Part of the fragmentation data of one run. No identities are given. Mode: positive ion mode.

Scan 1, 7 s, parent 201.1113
mz|intensity
111.0380|32
129.0594|98
147.0845|7
155.0048|2
157.0381|2
168.9958|15
173.0405|4
183.0536|100
183.7749|3

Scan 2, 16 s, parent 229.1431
mz|intensity
111.1282|6
129.1030|37
141.1458|5
147.1208|44
183.1096|2
193.1680|13
197.0697|4
211.2351|100

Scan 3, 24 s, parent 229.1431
mz|intensity
83.0988|4
101.0826|3
111.0614|8
129.1018|38
141.0994|3
147.0548|43
183.0358|2
193.0999|12
197.0246|3
211.1537|100

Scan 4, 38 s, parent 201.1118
mz|intensity
101.1190|4
111.1061|28
129.1033|100
147.0746|7
153.1346|2
155.0819|3
157.0437|4
165.1639|2
169.0029|14
173.0322|4
183.0899|96

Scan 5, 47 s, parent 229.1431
mz|intensity
101.0930|3
111.1104|6
129.1009|37
141.1301|4
147.0906|44
183.0319|3
193.1210|12
197.0779|3
211.1566|100

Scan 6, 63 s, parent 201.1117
mz|intensity
101.0759|4
111.0975|27
129.1023|100
147.0417|7
155.0080|3
157.0768|3
165.0599|2
169.0242|15
173.1200|3
183.1001|100

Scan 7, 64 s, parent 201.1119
mz|intensity
101.0975|4
111.0832|30
129.1015|100
147.0770|8
153.1116|3
155.0319|3
156.9930|3
165.2031|2
168.9861|15
173.0146|3
183.0956|93

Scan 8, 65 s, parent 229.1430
mz|intensity
83.1133|4
111.1054|6
129.1037|38
147.0780|42
193.0948|11
196.9908|3
211.1407|100

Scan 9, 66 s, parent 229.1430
mz|intensity
83.0876|5
101.0947|3
111.0693|7
129.1024|34
141.1349|4
147.0954|44
193.1014|12
197.0661|4
211.1202|100

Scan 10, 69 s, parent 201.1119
mz|intensity
101.1058|4
111.0924|28
129.1028|100
147.0573|6
153.1051|2
155.1079|2
157.0000|2
165.0630|2
169.0293|13
173.0180|3
183.1014|98

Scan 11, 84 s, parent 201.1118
mz|intensity
101.0945|5
111.1001|29
129.1077|100
147.1041|7
155.0390|3
157.0449|3
165.1459|2
169.0367|12
173.1734|3
183.1144|98

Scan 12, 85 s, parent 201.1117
mz|intensity
101.0937|4
111.0879|30
129.0585|100
147.0737|7
154.9797|3
157.0295|2
165.1718|3
168.9922|13
173.1420|3
183.0758|97

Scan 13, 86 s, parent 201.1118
mz|intensity
111.0910|30
129.0551|99
147.0571|7
153.0991|3
154.9745|4
157.0732|3
165.1290|3
169.0367|14
173.0442|3
183.1130|100

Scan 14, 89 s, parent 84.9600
mz|intensity
55.0412|4
57.0090|93
59.1109|5
67.1040|71
71.1601|100
73.0171|7

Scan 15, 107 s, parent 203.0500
mz|intensity
81.0238|5
82.9298|4
129.1549|100
142.9802|26
159.1685|2
185.0373|6

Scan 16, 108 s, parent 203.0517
mz|intensity
80.9828|4
83.0458|6
129.1598|100
143.0126|55
185.1310|9

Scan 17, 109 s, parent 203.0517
mz|intensity
80.9907|5
83.0060|6
113.0541|7
142.9779|100
185.0615|22

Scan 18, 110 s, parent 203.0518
mz|intensity
83.0140|3
129.1700|43
130.0696|2
143.0373|100
159.0799|2
175.1386|8
185.1076|16
187.9257|2

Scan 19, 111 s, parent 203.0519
mz|intensity
129.9356|2
143.1001|100
185.0555|15
186.1978|3

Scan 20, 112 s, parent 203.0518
mz|intensity
129.1505|14
135.1619|4
142.9979|100
172.9843|6
185.1708|22
185.9694|5

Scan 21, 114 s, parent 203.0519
mz|intensity
88.1105|5
105.0922|11
143.0263|100
144.1437|6
158.1812|4
175.0816|10
185.1321|50
186.1747|3

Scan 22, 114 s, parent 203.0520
mz|intensity
88.0130|10
105.0824|4
113.0834|8
129.1736|5
129.9389|3
143.0356|100
160.1188|7
174.9901|2
185.1208|19
185.9492|12

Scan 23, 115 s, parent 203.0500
mz|intensity
88.0508|19
103.1305|4
105.1095|4
113.0426|4
117.0998|19
143.0933|100
146.1764|4
150.1808|3
155.1101|8
157.1540|3
158.0884|9
160.0565|12
185.0733|24
185.9972|14

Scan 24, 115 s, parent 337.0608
mz|intensity
132.0535|8
138.0916|7
146.0857|5
175.1050|24
203.1255|100
204.0342|70
217.0987|67
221.0805|13
233.0871|22
247.1181|91
275.1533|7
279.1205|61
291.1149|15
293.1685|11

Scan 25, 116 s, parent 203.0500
mz|intensity
88.0673|28
105.0545|18
113.0404|3
116.1328|19
117.0712|13
143.0680|100
147.0543|3
158.1377|32
159.1248|6
160.1432|15
175.2191|8
185.0327|25
186.0422|33

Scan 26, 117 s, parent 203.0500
mz|intensity
105.0330|8
114.1516|4
116.1468|66
116.9911|11
143.0339|75
146.0158|2
158.1611|100
160.0627|22
172.1383|39
173.0331|2
185.0654|25
186.0266|37

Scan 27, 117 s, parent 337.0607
mz|intensity
132.0849|8
138.1037|6
175.1116|24
203.1349|100
204.0589|69
217.1108|66
221.1015|11
233.1287|20
235.1236|4
247.1464|88
275.1625|6
279.1360|66
291.1628|13
293.1940|13

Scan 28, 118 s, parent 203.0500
mz|intensity
104.9752|4
118.0331|4
133.0909|51
143.1533|33
146.1113|6
158.1112|75
159.1134|5
160.0674|12
172.1220|100
175.1251|4
185.1556|27
186.1038|7
188.1326|3
194.0742|3

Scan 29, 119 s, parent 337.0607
mz|intensity
132.0758|7
138.1434|6
146.0676|4
175.0798|24
203.1325|100
204.0499|70
217.0850|61
221.1517|11
233.1193|19
247.1483|83
275.1551|7
279.1509|59
291.1245|13
293.1605|12

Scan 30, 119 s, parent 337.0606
mz|intensity
132.0653|8
138.1226|7
175.0801|21
178.1004|6
203.1354|100
204.0514|78
217.1057|69
221.0940|12
233.1215|20
247.1225|96
275.1602|7
279.1523|61
291.1346|14
293.1884|14

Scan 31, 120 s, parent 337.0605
mz|intensity
132.0674|8
138.0654|7
175.0701|27
178.0286|4
203.0891|98
204.0216|76
217.0772|67
221.0649|11
233.1008|20
247.1169|100
275.1191|7
279.1092|64
291.0716|14
293.1646|13

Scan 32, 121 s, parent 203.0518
mz|intensity
88.1097|42
100.0632|21
113.1340|2
116.0837|30
129.0812|2
133.0323|34
143.0952|34
144.0786|2
158.1924|59
159.1748|4
172.2053|100
185.2034|28
186.0594|18

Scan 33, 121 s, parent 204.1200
mz|intensity
60.0929|14
85.0438|100
144.1109|7
145.0522|83

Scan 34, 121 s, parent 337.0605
mz|intensity
132.0432|7
138.0850|7
146.0335|6
175.0455|24
203.0957|100
204.0157|76
217.1110|65
221.0842|12
233.0959|20
247.1017|86
275.2049|6
279.1005|64
291.1113|15
293.1697|11

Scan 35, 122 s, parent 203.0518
mz|intensity
88.0667|46
100.1122|61
105.1357|6
115.0880|24
116.1499|66
129.1237|3
133.1322|40
143.0058|81
158.1169|92
160.0599|15
172.1379|100
174.9534|7
185.0864|92
186.1720|17

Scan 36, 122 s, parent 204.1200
mz|intensity
60.0887|14
85.0450|100
144.1505|7
145.0196|84

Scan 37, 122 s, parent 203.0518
mz|intensity
88.0109|64
116.1110|66
117.0083|9
125.1654|38
126.0727|16
133.1032|52
143.0911|92
155.2042|12
158.1387|72
160.0009|9
172.0453|100
175.1033|27
185.1248|77
186.0274|10

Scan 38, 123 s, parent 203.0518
mz|intensity
70.0950|17
88.1145|45
105.1262|9
112.9538|11
117.1023|2
142.9690|100
159.1413|14
160.1329|29
171.1260|3
172.1391|90
175.0657|11
185.1454|55
185.9778|6

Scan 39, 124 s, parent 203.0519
mz|intensity
113.1279|22
115.1510|14
116.1412|31
122.0905|11
125.1177|17
130.1115|9
143.0020|100
158.0993|51
158.9455|5
160.0871|14
172.1559|70
175.2140|5
185.1116|60
186.0652|5

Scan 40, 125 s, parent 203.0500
mz|intensity
82.9994|4
88.0567|37
100.1375|14
113.0568|4
123.1455|5
126.1318|10
134.0150|3
143.0869|100
160.1910|14
165.0262|2
172.1905|64
175.1144|7
185.0308|74
185.9801|16

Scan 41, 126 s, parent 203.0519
mz|intensity
71.0914|2
105.0032|4
112.1422|6
139.1583|2
143.0426|100
146.0208|3
150.1986|3
158.1681|31
160.1460|2
172.1916|83
185.1601|49
186.0533|28
188.0753|6

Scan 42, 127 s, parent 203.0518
mz|intensity
88.0968|42
105.0905|6
113.0300|8
116.1451|34
126.1520|24
143.0291|100
155.0643|4
158.1823|58
159.1521|7
160.1606|14
172.1358|53
172.9695|4
185.1810|64
185.9872|16

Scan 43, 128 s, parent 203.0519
mz|intensity
100.1148|42
105.0561|7
113.0695|5
116.0468|46
125.0815|10
126.1613|10
131.1548|3
143.0475|100
158.1887|32
159.0723|14
160.2030|4
172.1517|61
185.1821|67
186.1064|12

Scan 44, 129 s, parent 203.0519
mz|intensity
86.1003|6
105.0986|5
113.1284|8
116.1464|23
117.0726|14
133.1187|28
143.0260|100
158.1873|21
159.1374|9
159.9441|12
172.1275|64
175.0342|10
185.1429|27
186.1664|14

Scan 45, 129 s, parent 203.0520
mz|intensity
88.0724|69
89.1213|6
113.0335|6
115.1336|16
116.0816|63
127.9867|6
143.0119|100
158.1095|48
160.0771|11
167.0956|11
172.1063|95
175.0753|6
185.0761|88
185.9248|67

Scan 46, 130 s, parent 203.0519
mz|intensity
82.9817|6
88.0661|45
100.0429|59
105.0275|7
118.1310|6
133.0677|9
143.1499|86
158.1356|57
160.1346|10
172.1216|100
174.8990|6
185.1319|70
186.0448|34
187.7848|4

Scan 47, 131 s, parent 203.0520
mz|intensity
88.0543|55
105.0595|12
117.1115|11
125.1554|34
126.1158|15
131.9443|11
143.0112|76
158.1672|61
159.2019|8
159.9890|15
172.0929|100
175.1630|27
185.0575|98
186.0651|22

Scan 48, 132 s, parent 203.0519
mz|intensity
88.1078|30
113.1317|9
116.0948|47
117.0738|14
128.1378|6
133.1673|30
143.1118|81
147.1878|10
159.9764|20
172.1564|100
175.1375|16
184.0923|4
185.1258|73
186.0790|28

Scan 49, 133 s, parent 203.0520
mz|intensity
105.0390|6
117.0806|8
125.1187|23
126.0746|15
143.0892|52
144.1252|5
150.0070|4
157.1162|4
158.1386|35
160.0993|16
172.1411|55
175.0128|4
185.0984|100
186.0726|16

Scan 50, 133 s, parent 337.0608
mz|intensity
132.0714|8
138.0995|7
146.0735|5
175.0762|22
203.1010|100
204.0327|72
217.0949|66
221.0913|12
233.1133|19
247.1311|90
275.1609|6
279.1492|63
291.1317|10
293.1655|12

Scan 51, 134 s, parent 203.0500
mz|intensity
95.0944|4
105.1153|29
113.1525|4
115.1024|20
117.0472|16
143.0932|95
146.0857|10
158.1614|70
160.0990|45
172.1591|74
173.9899|3
175.1152|12
185.1425|100
186.0350|47

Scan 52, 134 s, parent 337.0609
mz|intensity
132.0412|9
138.0878|7
146.0049|4
175.0592|23
203.0920|100
204.0111|75
217.0905|66
221.0768|10
233.0890|21
247.1119|92
275.1133|7
279.1226|64
291.1242|10
293.1716|11

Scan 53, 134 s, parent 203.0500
mz|intensity
113.0857|13
114.1194|22
116.1452|70
117.1028|23
125.1282|33
126.1465|36
133.1323|21
143.0402|73
158.1613|44
160.0660|29
172.1329|88
175.1575|31
185.1181|100
186.0373|55

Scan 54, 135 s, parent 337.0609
mz|intensity
132.0535|7
138.1029|7
146.0596|5
175.1064|26
203.1111|100
204.0293|74
217.1012|67
221.1274|11
233.0827|19
247.1223|89
275.1315|7
279.1523|68
291.1424|11
293.1582|12

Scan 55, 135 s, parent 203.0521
mz|intensity
116.1589|59
121.1628|8
126.1535|31
133.1732|28
143.0483|88
146.1665|7
158.1630|60
159.0817|15
160.1292|51
172.1414|76
174.1181|7
175.2076|42
185.1018|100
186.0791|41

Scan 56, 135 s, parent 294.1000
mz|intensity
132.1091|18
133.1192|9
160.0760|100
161.0716|66
247.1561|8
248.1304|10

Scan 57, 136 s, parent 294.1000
mz|intensity
132.0657|17
133.0718|8
160.0646|100
161.0393|66
247.0880|7
248.0976|10

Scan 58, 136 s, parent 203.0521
mz|intensity
88.1255|30
100.1216|95
116.1138|62
126.1152|47
143.1439|65
157.1005|6
158.0986|55
159.1078|13
160.1104|32
172.1277|67
175.2108|32
185.2310|100
186.1492|36
188.1818|6

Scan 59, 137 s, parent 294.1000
mz|intensity
132.0920|18
133.0881|8
160.0830|100
161.0643|59
247.1525|7
248.1420|9

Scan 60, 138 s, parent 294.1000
mz|intensity
132.0840|17
133.0987|7
160.0565|100
161.0532|58
247.1322|6
248.1560|9

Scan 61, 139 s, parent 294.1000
mz|intensity
132.0925|18
133.1003|10
160.0682|100
161.0504|83
247.1348|6
248.1237|13

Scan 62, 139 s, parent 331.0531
mz|intensity
143.0365|3
198.0308|3
225.0841|13
243.3023|2
253.1158|4
269.1116|32
271.1383|4
273.3211|3
287.1240|100
313.3847|6

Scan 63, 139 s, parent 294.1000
mz|intensity
132.1131|17
133.0871|10
160.1098|100
161.0715|76
247.1623|5
248.1613|11

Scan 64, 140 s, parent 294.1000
mz|intensity
132.1420|18
133.1399|9
160.1207|100
161.1017|79
247.1436|6
248.1979|12

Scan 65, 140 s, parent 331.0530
mz|intensity
211.0186|2
225.0905|12
253.1167|4
269.1064|34
271.1087|4
273.1317|3
287.1205|100
287.7357|6
313.3618|5

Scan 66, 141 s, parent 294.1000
mz|intensity
132.0778|17
133.0778|7
160.0558|100
161.0526|64
247.1081|8
248.1203|10

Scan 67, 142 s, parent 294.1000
mz|intensity
132.0835|19
133.1061|9
160.0683|100
161.0664|73
247.1405|7
248.1176|10

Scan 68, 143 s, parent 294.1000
mz|intensity
132.0753|18
133.0832|10
160.0623|100
161.0505|78
247.0871|6
248.1370|11

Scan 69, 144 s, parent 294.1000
mz|intensity
132.1030|19
133.1101|9
160.0690|100
161.0418|72
247.1517|7
248.1582|11

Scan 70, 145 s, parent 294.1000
mz|intensity
132.0661|16
133.0679|7
160.0707|100
161.0709|58
247.1263|8
248.1360|9

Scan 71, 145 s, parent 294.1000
mz|intensity
132.0804|18
133.0841|9
160.1017|100
161.0583|68
247.1868|8
248.1787|9

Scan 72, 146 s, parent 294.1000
mz|intensity
132.1415|18
133.1308|8
160.0952|100
161.1094|65
247.2097|7
248.1668|10

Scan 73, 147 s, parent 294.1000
mz|intensity
132.0760|18
133.0624|9
160.0519|100
161.0337|68
247.1196|6
248.1078|11

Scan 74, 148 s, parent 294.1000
mz|intensity
132.1134|17
133.1116|10
160.0776|100
161.0473|76
247.1275|7
248.1481|11

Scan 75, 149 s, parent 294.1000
mz|intensity
132.0798|18
133.0857|10
160.0576|100
161.0459|81
247.1499|6
248.1038|12

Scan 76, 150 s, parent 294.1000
mz|intensity
132.0784|18
133.0920|7
160.0799|100
161.0705|54
247.1343|6
248.1431|9

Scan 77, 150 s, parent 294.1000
mz|intensity
132.0843|17
133.0668|8
160.0899|100
161.0540|62
247.1188|7
248.1228|9

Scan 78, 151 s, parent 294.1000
mz|intensity
132.1165|18
133.1190|9
160.1289|100
161.0904|72
247.1579|7
248.1609|10

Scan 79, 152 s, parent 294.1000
mz|intensity
132.0638|18
133.0524|7
160.0554|100
161.0310|56
247.1057|8
248.1432|8

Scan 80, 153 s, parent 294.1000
mz|intensity
132.0788|15
133.0616|6
160.0589|100
161.0415|51
247.1445|7
248.1226|8

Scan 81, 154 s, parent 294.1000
mz|intensity
132.1269|16
133.1128|10
160.1027|100
161.0906|62
247.1655|7
248.1306|10

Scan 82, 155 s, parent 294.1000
mz|intensity
132.1007|19
133.1466|9
160.1068|100
161.0793|72
247.1668|7
248.1703|12

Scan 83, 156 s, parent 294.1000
mz|intensity
132.1027|16
133.1506|8
160.0438|100
161.0410|65
247.1136|8
248.1313|10

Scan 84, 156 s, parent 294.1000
mz|intensity
132.0456|18
133.0751|9
160.0635|100
161.0187|67
247.0853|6
248.1166|12

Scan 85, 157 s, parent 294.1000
mz|intensity
132.0939|18
133.0985|9
160.0895|100
161.0515|63
247.1117|6
248.1407|10

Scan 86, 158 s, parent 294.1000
mz|intensity
132.1017|18
133.1016|8
160.0713|100
161.0786|57
247.1425|7
248.1435|10

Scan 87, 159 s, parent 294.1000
mz|intensity
132.1039|18
133.1073|8
160.0985|100
161.0701|66
247.1591|6
248.1339|9

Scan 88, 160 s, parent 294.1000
mz|intensity
132.0927|17
133.0608|8
160.0484|100
161.0449|59
247.0916|9
248.1273|9

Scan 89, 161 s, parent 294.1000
mz|intensity
132.0704|17
133.0648|7
160.0449|100
161.0369|63
247.1056|7
248.1074|9

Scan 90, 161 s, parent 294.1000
mz|intensity
132.0788|17
133.0760|7
160.0597|100
161.0479|54
247.1754|7
248.1391|8

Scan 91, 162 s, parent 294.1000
mz|intensity
132.1143|17
133.1217|7
160.0865|100
161.0928|54
247.1493|6
248.1680|9

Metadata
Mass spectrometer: LTQ Orbitrap Velos (Thermo Scientific)
This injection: run type: pooled QC
Study: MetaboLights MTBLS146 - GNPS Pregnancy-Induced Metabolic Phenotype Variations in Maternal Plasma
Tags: Homo sapiens
